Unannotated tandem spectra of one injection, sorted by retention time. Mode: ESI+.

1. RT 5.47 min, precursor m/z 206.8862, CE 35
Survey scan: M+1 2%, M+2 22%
• 123.000:100

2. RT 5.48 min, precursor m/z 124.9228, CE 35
• 97.030:69
• 106.114:100

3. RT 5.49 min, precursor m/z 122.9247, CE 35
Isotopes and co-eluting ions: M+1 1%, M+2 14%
• 97.107:42
• 104.108:100

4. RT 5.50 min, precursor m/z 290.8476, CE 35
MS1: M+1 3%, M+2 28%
• 122.917:4
• 206.831:100

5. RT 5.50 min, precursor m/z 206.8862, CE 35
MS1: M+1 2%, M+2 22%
• 122.900:100

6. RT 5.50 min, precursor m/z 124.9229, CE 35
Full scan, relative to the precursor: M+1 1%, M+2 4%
• 81.091:18
• 84.985:100
• 106.070:23
• 106.820:28
• 115.614:11

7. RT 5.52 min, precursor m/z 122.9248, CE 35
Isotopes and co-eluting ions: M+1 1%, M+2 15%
• 62.220:100

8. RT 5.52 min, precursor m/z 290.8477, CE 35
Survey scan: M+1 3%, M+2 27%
• 122.952:4
• 206.822:100

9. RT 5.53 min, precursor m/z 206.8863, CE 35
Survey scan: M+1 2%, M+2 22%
• 122.910:100

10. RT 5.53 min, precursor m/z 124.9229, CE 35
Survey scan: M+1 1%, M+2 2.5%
• 80.957:30
• 84.985:100
• 98.179:32
• 108.051:13

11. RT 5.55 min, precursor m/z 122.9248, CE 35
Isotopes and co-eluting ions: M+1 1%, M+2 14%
• 94.994:100

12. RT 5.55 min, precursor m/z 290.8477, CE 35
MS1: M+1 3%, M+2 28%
• 122.903:5
• 206.790:100

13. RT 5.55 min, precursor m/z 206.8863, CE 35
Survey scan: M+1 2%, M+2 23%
• 122.931:100

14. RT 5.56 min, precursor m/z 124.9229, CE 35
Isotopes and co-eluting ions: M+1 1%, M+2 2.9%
• 78.735:31
• 80.864:22
• 85.132:100

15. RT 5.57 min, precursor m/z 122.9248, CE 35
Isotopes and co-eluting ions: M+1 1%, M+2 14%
• 81.005:100

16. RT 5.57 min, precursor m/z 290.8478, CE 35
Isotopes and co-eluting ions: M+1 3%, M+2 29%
• 122.995:4
• 206.854:100

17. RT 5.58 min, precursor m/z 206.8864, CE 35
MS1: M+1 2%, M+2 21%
• 122.928:100

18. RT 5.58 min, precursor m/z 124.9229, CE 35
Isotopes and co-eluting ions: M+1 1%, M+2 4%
• 81.163:8
• 83.024:14
• 84.945:100

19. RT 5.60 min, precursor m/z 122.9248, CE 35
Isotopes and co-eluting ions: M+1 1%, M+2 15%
• 95.046:100

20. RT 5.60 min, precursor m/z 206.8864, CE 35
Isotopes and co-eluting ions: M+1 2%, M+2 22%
• 122.984:100

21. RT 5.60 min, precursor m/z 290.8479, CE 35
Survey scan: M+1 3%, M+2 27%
• 122.937:4
• 206.866:100

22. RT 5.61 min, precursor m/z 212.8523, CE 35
• 94.960:21
• 125.010:42
• 126.033:25
• 126.949:100
• 128.027:11
• 154.011:6
• 169.165:6
• 175.142:12
• 183.173:18
• 186.090:15
• 195.231:38
• 196.156:23

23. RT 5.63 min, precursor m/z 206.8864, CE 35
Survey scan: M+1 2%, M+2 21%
• 122.901:100

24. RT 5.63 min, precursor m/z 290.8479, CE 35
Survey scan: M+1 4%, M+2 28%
• 122.998:5
• 206.834:100

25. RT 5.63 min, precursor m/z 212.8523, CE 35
• 94.971:19
• 99.944:5
• 124.124:21
• 124.945:34
• 125.969:30
• 127.024:100
• 128.096:10
• 130.881:3
• 153.037:4
• 171.014:24
• 175.186:18
• 192.879:4
• 194.212:17
• 195.017:47
• 196.017:17

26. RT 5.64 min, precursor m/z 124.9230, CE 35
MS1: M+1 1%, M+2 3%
• 80.902:100

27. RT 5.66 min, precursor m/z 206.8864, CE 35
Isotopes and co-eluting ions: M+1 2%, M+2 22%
• 122.897:100

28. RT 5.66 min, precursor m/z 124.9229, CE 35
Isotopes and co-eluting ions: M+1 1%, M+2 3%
• 72.018:11
• 84.872:69
• 92.123:100
• 94.900:7
• 108.004:9
• 118.144:15

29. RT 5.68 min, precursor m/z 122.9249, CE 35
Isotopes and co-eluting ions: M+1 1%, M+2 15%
• 72.346:11
• 78.379:75
• 92.201:100
• 100.615:51
• 117.377:25
• 118.258:18

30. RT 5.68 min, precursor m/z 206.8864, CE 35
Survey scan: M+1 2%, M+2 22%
• 123.024:100

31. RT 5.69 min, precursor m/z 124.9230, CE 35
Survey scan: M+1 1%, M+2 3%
• 72.045:24
• 84.108:62
• 85.029:89
• 95.074:23
• 97.059:16
• 106.127:100
• 107.106:9
• 112.909:41
• 116.971:62
• 118.115:59
• 118.997:18

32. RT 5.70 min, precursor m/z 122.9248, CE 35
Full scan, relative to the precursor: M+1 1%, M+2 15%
• 58.920:8
• 79.068:4
• 84.100:4
• 92.011:100
• 106.126:17

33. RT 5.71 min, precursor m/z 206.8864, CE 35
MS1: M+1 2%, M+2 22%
• 122.897:100
• 162.943:8

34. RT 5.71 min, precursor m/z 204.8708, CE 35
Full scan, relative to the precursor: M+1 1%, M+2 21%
• 94.908:16
• 160.839:100

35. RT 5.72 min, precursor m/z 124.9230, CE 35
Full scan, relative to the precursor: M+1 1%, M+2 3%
• 60.977:24
• 72.080:34
• 83.111:17
• 84.957:24
• 95.054:8
• 95.975:87
• 96.942:86
• 101.001:100
• 113.069:15
• 119.098:44

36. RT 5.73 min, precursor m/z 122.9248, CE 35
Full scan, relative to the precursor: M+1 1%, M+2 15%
• 59.042:3
• 67.086:23
• 72.086:66
• 81.076:5
• 82.092:6
• 84.072:41
• 85.108:4
• 94.084:5
• 95.016:21
• 103.895:17
• 113.023:32
• 117.058:100
• 118.133:12

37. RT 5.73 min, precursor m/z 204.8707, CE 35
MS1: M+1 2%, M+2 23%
• 94.915:18
• 160.835:100

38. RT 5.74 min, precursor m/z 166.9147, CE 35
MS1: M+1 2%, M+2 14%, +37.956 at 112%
• 94.937:100

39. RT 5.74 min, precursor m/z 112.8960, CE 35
• 54.959:10
• 56.974:35
• 66.890:10
• 68.078:53
• 70.883:100
• 78.091:12
• 96.121:75
• 104.095:54

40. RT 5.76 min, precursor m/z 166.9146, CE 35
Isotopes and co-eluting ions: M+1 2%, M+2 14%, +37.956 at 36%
• 94.919:100

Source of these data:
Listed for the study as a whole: Jatropha curcas, blank sample
Instrument: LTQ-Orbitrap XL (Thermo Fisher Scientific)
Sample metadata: dev stage: stage 4; tissue: fruit; organism: Jatropha curcas; isolate: KDRI2022_SE15_JC0004
Dataset: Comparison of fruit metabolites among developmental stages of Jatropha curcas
